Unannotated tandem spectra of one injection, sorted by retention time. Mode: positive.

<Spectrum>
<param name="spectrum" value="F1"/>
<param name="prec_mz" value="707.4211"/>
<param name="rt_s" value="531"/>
<Mz>108.0850 124.0772 184.0746 208.9650 220.9663 224.1732 227.1272 229.1896 261.0929 295.1120 308.1396 312.1601 320.2578 347.1989 350.2393 351.2084 363.1397 364.1646 371.2481 373.2411 375.1277 376.3242 451.0930 473.3297 482.2921 540.4331 650.4683 704.4409</Mz>
<int>81 58 61 59 59 90 59 58 65 78 58 64 61 74 58 58 62 100 61 61 58 58 62 65 62 61 61 70</int>
</Spectrum>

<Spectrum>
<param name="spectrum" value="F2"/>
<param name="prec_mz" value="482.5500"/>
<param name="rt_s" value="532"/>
<Mz>109.1037 115.0769 133.1061 137.1364 140.1148 168.1440 175.0318 199.0948 203.1878 205.0846 205.1986 206.0805 226.2481 229.1534 230.2424 233.1934 239.0902 254.2836 258.2811 282.3081 286.3134 310.2816 311.1516 325.6804 353.2068 411.2742 457.2732 465.5178</Mz>
<int>45 41 47 51 41 40 37 39 40 42 43 45 65 43 42 41 70 84 39 58 41 40 38 55 56 37 39 100</int>
</Spectrum>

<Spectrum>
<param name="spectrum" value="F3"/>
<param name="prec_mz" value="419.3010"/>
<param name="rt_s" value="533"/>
<Mz>109.0658 133.0945 143.0822 159.1164 195.1142 207.0672 219.2062 221.0933 233.1171 241.1532 257.0975 260.1671 267.0924 276.1689 277.0958 277.1653 309.1638 329.2638 334.1793 335.2062 345.2394 353.2447 361.2397 362.2599 371.2860 381.1728 417.2432 417.2959</Mz>
<int>42 45 54 43 56 53 53 49 44 46 46 43 53 60 45 48 51 61 42 56 48 43 49 46 55 51 43 100</int>
</Spectrum>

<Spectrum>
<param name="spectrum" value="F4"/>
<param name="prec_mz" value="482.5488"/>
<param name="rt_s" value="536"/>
<Mz>101.0522 104.1042 109.0746 109.0995 117.0865 125.0995 137.1321 163.0528 179.1057 221.0824 237.1008 242.2868 254.2819 255.2855 258.2764 261.1870 273.1551 301.2028 302.7385 324.3072 351.1759 393.1818 414.0369 421.7513 425.2410 464.5179 465.5203 480.5311</Mz>
<int>40 36 35 53 44 88 36 36 38 75 41 36 100 41 72 39 39 39 49 39 39 37 40 53 40 76 54 56</int>
</Spectrum>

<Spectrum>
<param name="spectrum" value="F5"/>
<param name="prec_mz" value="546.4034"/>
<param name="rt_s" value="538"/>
<Mz>135.0793 139.0710 165.0547 183.0654 195.0993 196.1015 225.0724 235.1278 241.1230 264.1641 281.1382 359.3159 377.1836 391.2783 434.2582 437.2186 453.4091 476.3449 484.3583 485.4496 489.3159 501.9046 511.3393 528.0865 543.3994 543.4631 544.3610 544.4345</Mz>
<int>42 35 51 65 45 37 100 59 37 38 52 40 85 47 59 52 38 39 38 35 42 36 40 48 45 96 69 53</int>
</Spectrum>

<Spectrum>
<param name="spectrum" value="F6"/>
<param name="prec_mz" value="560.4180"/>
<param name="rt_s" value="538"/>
<Mz>133.0660 151.1451 177.0869 179.0694 197.0817 214.1065 235.1309 236.1257 239.0909 270.2775 279.0915 280.2298 287.1389 305.2645 383.1506 391.2106 447.3688 451.2330 460.9630 472.5212 497.4487 500.3630 503.3242 503.3582 531.2404 557.4072 558.3712 558.4372</Mz>
<int>20 17 17 78 89 21 21 19 24 19 19 18 19 19 20 39 24 56 20 17 21 18 38 21 30 21 100 26</int>
</Spectrum>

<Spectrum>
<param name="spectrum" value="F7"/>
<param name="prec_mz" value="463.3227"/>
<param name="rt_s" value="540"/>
<Mz>95.0824 107.0853 115.9240 124.0839 139.1083 158.9536 173.0154 193.0887 223.1375 239.0533 239.0780 277.0996 277.1261 284.1681 294.1316 312.3185 333.1707 337.1628 351.1784 353.1848 357.8380 391.3163 393.1847 401.3002 404.4211 407.2332 460.4346 461.3567</Mz>
<int>37 33 38 37 37 43 34 40 38 45 34 36 34 33 34 35 38 63 64 34 33 34 40 33 40 41 38 100</int>
</Spectrum>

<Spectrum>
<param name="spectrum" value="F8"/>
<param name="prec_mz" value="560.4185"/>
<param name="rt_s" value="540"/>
<Mz>115.0726 117.0927 153.0915 179.0660 197.0836 198.0838 220.9386 221.0857 228.1363 236.1237 237.1032 279.1509 285.1251 291.1422 293.1255 318.2132 334.1144 359.2589 375.2551 409.7541 428.1920 434.2926 447.2377 503.3378 531.2433 557.8770 558.3713 558.4219</Mz>
<int>45 36 35 59 100 35 35 48 35 61 48 34 34 34 35 35 38 44 35 37 35 35 51 52 37 38 100 79</int>
</Spectrum>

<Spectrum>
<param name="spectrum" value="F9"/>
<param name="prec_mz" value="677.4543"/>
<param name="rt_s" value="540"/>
<Mz>157.1195 193.0832 212.2318 219.1536 242.2273 251.1741 281.0827 288.1748 297.0917 305.1041 323.1253 335.1795 335.2359 336.1002 342.3651 343.2348 358.0640 391.2729 392.2657 419.3135 447.9156 505.2904 565.3058 579.3714 588.2767 644.2549 675.2661 675.4957</Mz>
<int>59 49 47 49 50 48 59 81 51 50 48 50 48 51 48 54 48 100 53 56 53 51 70 69 90 49 56 78</int>
</Spectrum>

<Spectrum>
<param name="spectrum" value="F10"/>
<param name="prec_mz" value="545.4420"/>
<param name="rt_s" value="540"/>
<Mz>153.0915 183.0638 203.1028 207.0733 216.1614 222.1189 225.0789 237.1584 248.1299 293.1696 295.1360 317.2375 332.2833 338.1979 343.2090 365.2062 405.1739 411.6741 432.2247 433.2273 445.3539 477.3222 478.3215 483.3973 485.3893 527.2308 543.4349 545.4480</Mz>
<int>26 36 31 28 28 26 51 35 31 54 29 34 28 29 29 31 33 26 38 42 39 99 42 26 28 28 100 85</int>
</Spectrum>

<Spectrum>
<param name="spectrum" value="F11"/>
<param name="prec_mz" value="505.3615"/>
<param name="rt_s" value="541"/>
<Mz>67.9459 95.0844 121.0979 149.1304 193.1413 212.0927 231.0950 281.2866 302.2081 307.1239 307.1553 329.2463 391.2039 404.8014 415.3897 441.4185 445.2657 447.2713 447.4019 451.3426 458.4121 485.3976 486.4029 502.3503 502.4422 503.2870 503.3227 503.3988</Mz>
<int>47 40 36 42 39 35 38 35 36 42 36 38 62 35 45 39 36 36 53 35 38 67 51 60 36 75 100 95</int>
</Spectrum>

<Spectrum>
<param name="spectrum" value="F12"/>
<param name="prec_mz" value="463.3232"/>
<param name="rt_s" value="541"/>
<Mz>104.1018 113.0553 123.9442 137.0945 147.9079 159.0665 162.1032 174.0537 184.9808 208.9967 209.1463 233.1813 235.1305 237.1124 261.7527 265.1739 310.1029 319.1049 329.2137 334.2053 337.1153 351.1729 374.8965 403.1651 417.3390 425.2604 456.1716 461.3363</Mz>
<int>47 56 66 49 54 60 54 52 55 47 56 49 65 61 58 84 51 51 48 54 48 78 53 54 62 49 49 100</int>
</Spectrum>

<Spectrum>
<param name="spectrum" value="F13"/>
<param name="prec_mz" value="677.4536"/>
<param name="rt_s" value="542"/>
<Mz>138.0586 140.0819 151.1057 165.1712 193.1108 211.0562 253.0703 277.1492 279.0822 301.1536 311.1939 322.1735 353.1920 362.1998 377.1969 427.0559 431.2409 434.7904 478.3141 505.2603 565.2900 579.3713 591.3860 615.3903 617.3932 660.2310 675.4247 675.4966</Mz>
<int>65 57 75 57 59 65 70 61 54 67 61 60 64 59 54 60 59 58 53 71 79 57 60 60 60 55 100 72</int>
</Spectrum>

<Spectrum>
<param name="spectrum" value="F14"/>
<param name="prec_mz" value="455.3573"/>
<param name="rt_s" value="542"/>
<Mz>120.9665 123.0815 125.0591 127.1130 130.1604 136.9919 137.0572 151.1057 153.0551 154.0582 155.0590 163.0752 171.0054 171.0619 209.0686 275.1614 284.2855 285.1150 341.3236 343.1794 350.0197 385.2841 389.2935 399.2860 401.3528 421.7174 453.1540 453.3279</Mz>
<int>13 13 12 15 15 13 14 14 100 30 16 15 13 43 13 12 12 19 20 15 20 13 18 12 14 12 12 13</int>
</Spectrum>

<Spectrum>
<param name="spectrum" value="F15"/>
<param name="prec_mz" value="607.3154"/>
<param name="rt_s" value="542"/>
<Mz>124.0772 131.0794 141.0872 173.0992 192.0750 241.1999 250.1751 266.2056 268.9600 291.1625 307.1831 324.2059 329.8352 332.2506 336.2132 353.3640 391.1862 459.2844 479.3768 503.3278 515.3924 576.3618 584.2057 604.4161 604.4628 605.3728 605.4110 605.4481</Mz>
<int>27 28 27 38 27 34 34 27 28 28 29 35 32 31 37 28 35 29 30 30 30 27 28 100 33 45 66 85</int>
</Spectrum>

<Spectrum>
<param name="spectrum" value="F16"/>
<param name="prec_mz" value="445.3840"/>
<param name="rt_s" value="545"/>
<Mz>116.8516 125.0569 139.0403 153.0841 165.0886 175.0346 188.8120 196.7707 219.2037 243.0893 255.2089 279.1143 282.1719 289.1156 329.2427 331.2574 333.1604 341.2318 344.2533 361.2470 376.2428 387.2048 389.0909 390.2893 429.2841 443.2185 443.2968 443.3450</Mz>
<int>50 37 49 36 45 39 38 55 34 34 36 34 33 36 33 44 41 40 40 34 34 34 37 38 36 38 33 100</int>
</Spectrum>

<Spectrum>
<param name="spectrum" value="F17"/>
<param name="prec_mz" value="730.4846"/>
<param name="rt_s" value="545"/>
<Mz>120.1033 153.0447 157.0846 184.0751 194.0885 195.0991 227.1243 249.1154 262.2263 271.1744 304.1870 306.1545 316.1572 321.1955 361.2081 421.2598 443.2772 474.4261 477.3185 547.3610 560.2300 647.5277 648.4194 649.4668 661.4796 685.4712 727.4979 728.5029</Mz>
<int>38 31 42 59 37 37 33 36 39 33 34 32 33 59 48 37 31 34 47 38 36 31 34 38 39 32 42 100</int>
</Spectrum>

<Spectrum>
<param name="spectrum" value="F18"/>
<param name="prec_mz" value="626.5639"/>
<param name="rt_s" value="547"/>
<Mz>121.1021 125.0968 155.1794 165.1250 179.1450 181.1574 209.1893 239.2377 248.1359 266.1339 267.2664 280.1435 283.1918 285.2787 298.1647 322.1527 343.2823 363.2874 458.2565 463.3007 477.3233 510.5776 560.3864 561.4081 563.4138 623.4068 623.4921 624.4883</Mz>
<int>36 39 42 35 35 55 33 35 32 32 33 45 100 36 51 34 41 49 32 60 33 34 67 49 32 34 37 36</int>
</Spectrum>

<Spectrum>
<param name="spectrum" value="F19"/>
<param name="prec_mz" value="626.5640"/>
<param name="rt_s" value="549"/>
<Mz>135.0818 175.1351 197.1137 273.0630 280.1521 284.1487 284.1903 295.1505 298.1521 301.1510 303.2893 326.1557 331.2220 335.1858 387.2841 396.2710 403.2455 410.2750 450.1563 456.2974 463.3114 469.3385 515.4528 559.4496 560.3920 573.4808 593.0005 624.4542</Mz>
<int>58 62 68 63 60 100 75 58 88 60 71 55 57 55 57 99 58 56 56 62 75 65 68 70 85 62 56 94</int>
</Spectrum>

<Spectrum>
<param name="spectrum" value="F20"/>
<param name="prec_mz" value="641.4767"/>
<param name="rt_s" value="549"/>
<Mz>95.0866 128.1477 157.0975 192.1031 200.0767 209.0875 234.1461 253.1388 256.1325 260.2339 280.1525 288.9701 297.1989 305.1744 320.1407 322.1708 335.1956 347.1777 435.3105 472.2899 477.3140 478.3258 516.4799 533.2958 583.7696 584.3797 638.5386 639.4099</Mz>
<int>45 52 55 56 49 56 73 69 46 51 71 47 88 46 47 51 64 49 50 62 100 68 66 49 73 79 65 77</int>
</Spectrum>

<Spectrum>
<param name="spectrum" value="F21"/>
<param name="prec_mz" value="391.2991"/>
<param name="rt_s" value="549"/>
<Mz>91.9264 92.0963 122.0506 143.0567 149.0221 150.0271 167.0324 179.0365 179.1750 184.8827 185.8839 195.1107 225.0838 235.1281 251.0392 261.1516 273.2769 289.1427 301.2132 308.2593 317.1745 321.1357 327.1630 331.1911 335.2404 362.2841 389.1831 389.2547</Mz>
<int>17 19 15 27 100 39 14 15 19 15 20 16 14 16 20 16 17 15 14 15 14 18 17 14 16 15 18 89</int>
</Spectrum>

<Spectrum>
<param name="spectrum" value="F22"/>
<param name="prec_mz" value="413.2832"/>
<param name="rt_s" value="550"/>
<Mz>95.0825 107.0859 111.0434 119.0826 121.1020 125.1260 137.0923 153.0892 153.1582 158.0867 161.1318 164.1166 171.1124 189.0195 189.1241 202.0294 247.2124 257.1748 275.0924 276.8945 301.1417 302.1357 347.2811 379.3497 410.4316 411.3446 411.3772 411.4818</Mz>
<int>36 45 45 33 80 48 38 43 34 47 33 41 32 62 39 35 33 36 34 48 93 43 41 46 51 100 40 47</int>
</Spectrum>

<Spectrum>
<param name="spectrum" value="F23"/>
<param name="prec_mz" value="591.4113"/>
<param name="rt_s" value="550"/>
<Mz>151.1524 209.0746 217.1606 235.1472 247.1624 293.1258 293.1769 311.1451 318.8352 359.2857 361.2274 377.2670 405.2785 416.3277 429.2846 438.5217 447.3729 449.3452 455.2884 461.2525 462.0147 479.2505 479.2597 480.2689 499.3927 588.4514 589.3964 589.4658</Mz>
<int>43 51 54 44 45 58 49 43 44 47 57 73 53 45 43 48 56 45 47 60 45 94 58 72 46 61 93 100</int>
</Spectrum>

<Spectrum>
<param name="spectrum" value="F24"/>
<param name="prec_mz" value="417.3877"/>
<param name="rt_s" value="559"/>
<Mz>123.0817 123.1125 157.1046 193.0844 195.0991 198.9910 205.1531 207.1368 229.0120 235.1311 260.8197 275.0954 282.0950 289.1859 291.1694 303.2158 307.1204 331.1888 333.2046 343.2053 347.2103 361.2284 361.2573 403.2891 415.1707 415.2072 415.2411 415.3098</Mz>
<int>65 69 76 82 87 73 64 91 84 67 78 82 100 73 67 65 60 60 69 62 71 100 62 69 82 100 71 73</int>
</Spectrum>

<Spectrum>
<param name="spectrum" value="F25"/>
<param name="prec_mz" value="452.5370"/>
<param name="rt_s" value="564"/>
<Mz>114.0885 121.0652 123.0751 123.1215 135.1210 139.0710 149.1379 153.0499 178.1134 180.1112 181.1571 199.1373 223.1408 235.2408 236.8799 242.2804 282.1723 321.1638 333.1879 337.1633 348.2277 355.1216 373.1727 375.2017 375.2943 411.2144 433.2238 436.3322</Mz>
<int>100 59 51 48 43 44 44 44 41 47 49 43 42 45 42 47 41 57 46 42 53 42 42 47 45 49 45 62</int>
</Spectrum>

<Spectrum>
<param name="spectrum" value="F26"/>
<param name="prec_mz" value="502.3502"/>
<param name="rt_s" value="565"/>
<Mz>96.0769 123.0397 123.1104 153.0523 163.0780 173.0759 181.1543 223.0842 224.2779 250.1534 263.1589 267.1843 277.2225 291.2359 306.1747 320.1479 335.2217 336.2100 352.1384 375.1491 431.7873 444.3385 445.4132 451.0133 485.3223 499.3618 499.4195 500.3678</Mz>
<int>64 68 59 100 66 59 57 59 59 70 57 68 70 59 79 62 57 67 59 68 83 62 62 63 61 70 72 92</int>
</Spectrum>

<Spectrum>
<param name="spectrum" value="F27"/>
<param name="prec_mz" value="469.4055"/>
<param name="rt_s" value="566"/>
<Mz>71.8998 111.1291 116.0505 121.0614 125.1323 128.9482 131.0815 139.0752 139.1081 154.0927 155.1024 161.0580 175.1475 191.1852 193.2156 215.1234 253.1459 258.9358 279.1471 321.1699 411.3544 415.3199 449.4452 466.5350 467.2690 467.3894 467.5377 467.8069</Mz>
<int>59 60 51 55 55 50 50 50 61 54 51 65 54 70 52 50 51 67 54 60 55 54 54 55 51 100 55 59</int>
</Spectrum>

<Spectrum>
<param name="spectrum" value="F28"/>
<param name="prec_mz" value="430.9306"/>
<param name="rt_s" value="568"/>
<Mz>123.0923 123.1166 147.0374 192.0829 207.0929 213.1079 226.9453 233.1747 251.1956 252.8672 253.2028 254.1601 277.1354 291.2196 301.1253 305.2460 311.3056 347.1913 372.0993 380.9550 389.2824 414.3387 415.3076 428.2404 429.2469 429.2873 429.3245 429.3621</Mz>
<int>20 21 19 21 20 20 100 20 20 22 19 22 19 23 20 34 20 19 21 24 20 21 25 19 44 77 92 31</int>
</Spectrum>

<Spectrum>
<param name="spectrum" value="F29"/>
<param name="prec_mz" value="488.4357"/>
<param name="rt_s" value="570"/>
<Mz>116.0808 138.9445 139.0383 165.1691 167.0726 179.1085 233.1212 235.0977 239.9288 263.0858 265.1326 293.9516 297.1132 319.1441 361.0730 363.2889 368.0694 375.2021 376.3250 401.2982 403.3143 424.2526 429.3849 469.2956 485.2918 485.3954 485.5338 486.3878</Mz>
<int>23 21 27 27 22 21 22 21 22 21 21 21 21 26 30 24 21 100 21 21 28 26 21 25 25 46 22 58</int>
</Spectrum>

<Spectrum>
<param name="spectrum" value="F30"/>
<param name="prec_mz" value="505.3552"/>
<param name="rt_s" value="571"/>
<Mz>104.1062 109.1141 111.1129 123.1151 151.1478 193.0838 219.1071 259.0587 270.3205 305.1711 307.1457 319.2197 325.1231 333.1718 353.4250 435.3440 439.0020 445.3628 447.2754 449.2912 461.2886 467.3056 475.2907 475.3731 503.3046 503.3397 503.4027 503.4733</Mz>
<int>32 46 41 32 38 35 37 33 36 33 43 71 38 33 38 41 34 64 35 34 34 33 36 33 54 100 65 42</int>
</Spectrum>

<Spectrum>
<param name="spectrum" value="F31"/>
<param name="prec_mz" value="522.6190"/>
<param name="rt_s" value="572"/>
<Mz>95.0904 111.0802 120.0818 176.8751 178.1692 232.1315 250.1430 250.1756 251.1396 252.1281 253.0866 263.2043 278.1364 282.3129 293.1423 297.1300 344.2428 371.2145 385.2341 408.2752 410.3070 456.2278 459.3365 464.5188 465.3280 481.3058 519.3444 520.3877</Mz>
<int>31 30 30 33 29 34 82 39 83 33 34 34 32 33 42 29 38 30 33 61 36 30 45 66 34 41 32 100</int>
</Spectrum>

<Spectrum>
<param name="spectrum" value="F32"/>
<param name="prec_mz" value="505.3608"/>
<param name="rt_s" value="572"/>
<Mz>109.0662 121.1047 123.1127 153.1608 164.9163 175.1218 191.1057 216.7973 219.1599 226.9478 252.2261 284.2793 292.1693 301.1681 324.3213 331.3413 337.2183 359.2029 390.2232 393.2232 405.3430 417.3590 448.3462 454.0156 502.4281 503.2851 503.3750 503.4067</Mz>
<int>24 29 24 23 24 27 26 24 41 25 25 26 28 23 23 24 27 29 25 24 28 23 26 25 31 30 100 51</int>
</Spectrum>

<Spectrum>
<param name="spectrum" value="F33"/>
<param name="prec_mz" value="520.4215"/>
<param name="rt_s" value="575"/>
<Mz>109.0993 181.1195 190.1155 191.1060 209.0861 209.1394 232.1343 235.1375 236.1543 248.2430 250.1436 251.1484 255.1105 259.2344 267.1191 278.1396 296.1462 297.1467 315.1991 457.3988 458.2957 459.3525 464.5305 517.4141 517.4679 518.4285 518.4647 518.4756</Mz>
<int>18 10 16 19 14 10 26 10 10 10 100 14 10 11 17 12 35 13 10 14 10 19 17 28 26 16 19 17</int>
</Spectrum>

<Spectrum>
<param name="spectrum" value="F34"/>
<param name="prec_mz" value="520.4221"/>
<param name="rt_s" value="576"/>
<Mz>123.0837 135.0374 149.0964 191.1058 208.1315 209.1147 219.1741 220.9575 232.1316 250.1407 251.1467 254.2749 260.1290 278.1404 296.1486 299.7943 306.2559 314.2843 331.2102 363.2992 408.2736 420.3084 461.2743 481.2524 517.4160 518.3436 518.3789 518.4315</Mz>
<int>8 7 7 11 9 17 7 7 19 100 12 8 10 11 11 8 7 7 8 9 14 7 7 8 12 10 14 10</int>
</Spectrum>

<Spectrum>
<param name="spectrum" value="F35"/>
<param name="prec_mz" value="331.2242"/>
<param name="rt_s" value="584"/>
<Mz>91.0562 121.1024 122.0922 138.9794 141.8401 164.8696 192.1111 195.9314 198.9883 200.1017 200.2538 260.2096 273.1086 329.1671</Mz>
<int>100 86 76 49 61 69 90 12 63 76 51 80 63 39</int>
</Spectrum>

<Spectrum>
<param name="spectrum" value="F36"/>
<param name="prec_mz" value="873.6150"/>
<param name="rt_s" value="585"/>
<Mz>123.0417 158.9644 205.0389 262.8936 278.9279 300.1905 362.3208 366.3707 368.4461 393.1962 407.1993 411.2109 421.2064 466.5320 467.5366 491.2897 510.5588 523.3984 531.3378 561.3602 602.4551 605.4055 702.8624 734.8277 830.3117 831.2469 871.1898 871.6211</Mz>
<int>16 17 16 15 16 19 15 18 16 15 16 15 15 100 66 17 29 19 17 16 24 20 16 16 25 23 22 18</int>
</Spectrum>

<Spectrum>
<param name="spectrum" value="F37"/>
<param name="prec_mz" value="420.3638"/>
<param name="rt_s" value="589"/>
<Mz>111.0749 120.9229 122.0586 127.0458 139.0803 149.0212 172.0588 207.0965 211.1085 213.0825 223.0902 229.0484 263.1492 280.2964 281.1167 287.2029 291.2241 293.1444 319.1857 359.2216 365.1648 373.2379 384.2110 387.3032 399.2706 417.2606 418.3083 418.3673</Mz>
<int>49 45 82 54 43 42 43 52 53 42 54 49 43 44 46 43 74 53 49 45 43 46 52 44 43 49 43 100</int>
</Spectrum>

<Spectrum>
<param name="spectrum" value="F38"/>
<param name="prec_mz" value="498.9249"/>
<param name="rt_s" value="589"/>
<Mz>107.1375 153.0564 154.1253 158.9643 165.1586 175.1480 177.9433 181.0508 181.1249 199.0569 226.9504 226.9904 227.9525 233.1147 245.2043 255.1205 335.2181 392.2740 431.3531 445.4007 455.3123 496.3350 496.5711 496.8302 497.2322 497.2633 497.3422 497.3880</Mz>
<int>10 17 9 24 9 15 9 35 10 27 100 10 9 9 10 45 9 10 9 9 9 19 9 16 12 12 11 16</int>
</Spectrum>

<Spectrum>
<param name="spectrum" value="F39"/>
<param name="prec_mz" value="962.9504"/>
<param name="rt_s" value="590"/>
<Mz>226.9494 242.9309 242.9557 305.1283 347.1841 377.1813 380.2529 390.3009 435.9905 437.3506 463.2924 466.5327 467.5361 468.5417 482.5099 483.5255 497.2769 519.3524 590.3263 608.8801 622.8186 634.8671 645.0176 813.7575 823.4212 830.5186 959.5897 960.6422</Mz>
<int>10 4 4 5 4 4 4 5 5 4 5 100 59 18 5 6 4 5 4 4 4 5 5 4 4 4 9 5</int>
</Spectrum>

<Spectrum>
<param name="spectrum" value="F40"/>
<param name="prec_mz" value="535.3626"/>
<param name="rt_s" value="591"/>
<Mz>95.0863 129.0591 161.1290 181.0737 226.9333 233.1630 254.2837 282.3142 283.3130 284.2887 363.1776 365.3087 377.2509 465.4042 474.3002 492.5533 493.5514 495.2616 495.8134 497.2666 520.5761 532.4317 533.2505 533.3320 533.3828 533.4548 533.5486 533.8439</Mz>
<int>21 21 21 34 23 22 37 65 21 22 29 21 20 24 24 100 33 24 20 40 36 36 22 28 39 44 33 21</int>
</Spectrum>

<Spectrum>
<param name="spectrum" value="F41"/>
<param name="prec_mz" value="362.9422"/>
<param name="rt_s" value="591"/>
<Mz>90.9805 123.0457 147.0449 149.8531 158.9628 176.0735 179.0705 226.8573 226.9542 240.8970 243.1543 245.1883 251.0825 251.1267 265.1803 273.1017 300.1941 301.1086 301.1708 305.1353 305.1700 305.2048 353.2779 361.1620 361.2336 361.2679 361.2997 361.3076</Mz>
<int>17 14 21 14 71 15 19 16 18 15 16 16 15 14 18 15 15 16 15 24 19 15 16 43 55 100 46 17</int>
</Spectrum>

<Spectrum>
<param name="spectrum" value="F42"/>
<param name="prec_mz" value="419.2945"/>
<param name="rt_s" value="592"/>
<Mz>111.0433 122.0480 135.0397 135.1137 137.0967 158.9610 166.1241 175.0766 203.0601 205.0845 205.1187 211.0937 223.1284 232.1823 263.2391 292.1652 302.2079 324.1986 333.1707 353.2143 360.2681 361.2361 363.1743 373.2296 401.2490 417.2368 417.2628 417.2991</Mz>
<int>29 32 38 32 27 27 29 40 29 30 29 27 32 29 38 34 28 32 39 29 32 36 33 55 29 62 100 44</int>
</Spectrum>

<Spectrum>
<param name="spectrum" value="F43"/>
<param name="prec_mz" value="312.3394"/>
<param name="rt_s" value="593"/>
<Mz>62.9094 91.0506 107.9611 109.1015 112.1158 116.1043 121.1003 126.9764 135.1187 138.0706 152.1034 153.0992 155.1550 173.0943 177.0101 197.1202 199.1374 219.8529 242.1504 292.1421 294.3076</Mz>
<int>81 69 81 62 60 73 100 62 92 81 65 42 87 83 75 83 65 19 35 71 98</int>
</Spectrum>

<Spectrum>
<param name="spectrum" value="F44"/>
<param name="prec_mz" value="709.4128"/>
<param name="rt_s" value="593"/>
<Mz>101.0642 126.0987 158.9639 165.0897 167.1393 195.1356 226.9544 251.0938 279.0852 297.0940 300.8814 326.1303 337.2017 357.1425 409.2675 466.5363 467.5341 468.5470 489.4355 507.2924 593.3179 598.2415 646.4658 671.3804 672.3893 707.4748 707.5250 707.5906</Mz>
<int>34 34 32 30 34 40 82 34 87 38 30 30 34 30 31 89 100 33 33 34 32 34 54 62 56 97 48 32</int>
</Spectrum>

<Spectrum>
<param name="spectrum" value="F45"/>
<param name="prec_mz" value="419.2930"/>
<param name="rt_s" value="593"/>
<Mz>109.1015 113.0577 133.0215 137.0924 151.1476 171.0604 205.0736 221.0468 254.0914 254.2818 263.1623 265.1453 286.8928 292.1251 331.0588 333.2025 347.2146 358.2492 359.2746 361.1996 371.2413 401.2945 402.2832 417.1765 417.2089 417.2440 417.2996 417.3791</Mz>
<int>55 51 58 66 56 62 52 68 70 52 52 52 51 66 64 64 53 67 66 56 60 85 51 88 51 67 74 100</int>
</Spectrum>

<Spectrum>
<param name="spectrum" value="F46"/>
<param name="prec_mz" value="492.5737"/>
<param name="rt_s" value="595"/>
<Mz>97.1057 107.0837 129.0676 163.0713 193.1053 205.1986 209.1082 226.9490 244.8861 251.1204 268.1315 270.3120 317.1523 349.2306 359.2285 405.2258 431.2615 432.3493 433.2672 455.3132 489.2881 489.3348 489.3807 489.4344 490.2667 490.3611 490.4364 490.5235</Mz>
<int>59 42 67 72 41 41 39 64 46 52 43 54 43 40 41 43 41 59 41 43 66 68 59 46 42 41 47 100</int>
</Spectrum>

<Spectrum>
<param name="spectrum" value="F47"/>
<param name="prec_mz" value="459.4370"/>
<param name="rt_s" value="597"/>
<Mz>95.0844 120.9644 182.0904 195.0575 195.1048 221.1070 235.1216 245.0453 249.1124 251.1302 251.1901 258.1428 293.1700 317.1988 361.1138 363.2009 389.2482 389.3150 393.1968 399.2485 399.2784 401.1897 401.2575 443.2482 446.3797 457.3066 457.4029 457.7207</Mz>
<int>31 35 34 39 39 40 31 31 31 35 31 37 34 35 31 33 29 37 30 61 60 31 31 32 31 59 100 31</int>
</Spectrum>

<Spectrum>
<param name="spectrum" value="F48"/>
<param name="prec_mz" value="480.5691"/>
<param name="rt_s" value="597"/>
<Mz>137.1305 150.1019 151.1083 219.0005 226.2444 230.2427 240.2675 242.2818 244.2888 253.1465 253.2035 254.2852 254.8722 256.2663 256.2935 258.2779 259.2742 268.3045 315.1514 330.8773 346.7767 403.2294 413.1942 432.3498 455.2415 464.5185 478.3158 478.5278</Mz>
<int>22 20 21 25 42 39 35 29 22 21 22 100 20 61 27 83 30 23 35 22 20 22 20 21 23 46 33 57</int>
</Spectrum>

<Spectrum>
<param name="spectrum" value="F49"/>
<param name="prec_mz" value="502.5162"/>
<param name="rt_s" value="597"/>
<Mz>119.0866 121.0629 137.0526 184.8916 191.0642 208.0082 213.1638 245.1263 247.1247 292.1519 294.1353 305.0591 317.2520 319.1088 320.2368 333.2021 351.1566 388.3574 431.3819 446.3293 455.2458 457.2736 457.3248 468.3248 499.3766 499.4404 500.5189 500.7990</Mz>
<int>50 46 43 46 45 56 47 43 47 46 48 48 45 45 48 64 45 44 58 47 47 94 61 56 65 100 61 45</int>
</Spectrum>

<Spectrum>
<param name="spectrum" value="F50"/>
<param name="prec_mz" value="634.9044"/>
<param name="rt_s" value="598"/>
<Mz>121.1049 155.1038 158.9630 186.1224 196.0651 197.0753 223.0930 226.9516 227.9528 251.1585 276.1252 362.9290 366.2455 366.9887 367.2099 390.2817 391.2220 423.1618 467.5307 564.3932 569.4593 589.6937 598.8884 609.7515 610.0601 631.7024 632.6151 633.3270</Mz>
<int>10 10 16 10 9 9 11 100 10 10 9 24 11 10 10 9 13 9 11 9 11 11 9 10 11 9 9 13</int>
</Spectrum>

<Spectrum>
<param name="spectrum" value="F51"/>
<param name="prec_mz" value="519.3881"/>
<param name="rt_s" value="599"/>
<Mz>111.0813 123.0841 165.1665 222.1431 235.0945 270.3334 284.2963 296.1532 302.1603 305.1674 348.2503 363.3001 401.2183 407.2414 408.2450 416.7426 431.3454 441.2440 457.3127 464.5300 516.4422 516.5559 517.2881 517.3467 517.3873 517.4086 517.4427 517.4573</Mz>
<int>24 23 22 22 21 23 21 28 21 28 21 25 22 100 27 23 21 21 23 21 32 35 30 81 57 42 35 40</int>
</Spectrum>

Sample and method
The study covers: Acropora, Porites
MS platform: maXis
Study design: Coral holobionts on remote reef islands were sampled along transects across the interface with competing algae or other corals. Samples A to E run from coral, through the interaction zone, into the competitor. The study tests how self versus non-self interactions change the coral metabolome.
Method: maXis qTOF positive mode
Setting: Starbuck island
Extract: 70% methanol
Transect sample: A
Material: coral or algae tissue disc
Dataset: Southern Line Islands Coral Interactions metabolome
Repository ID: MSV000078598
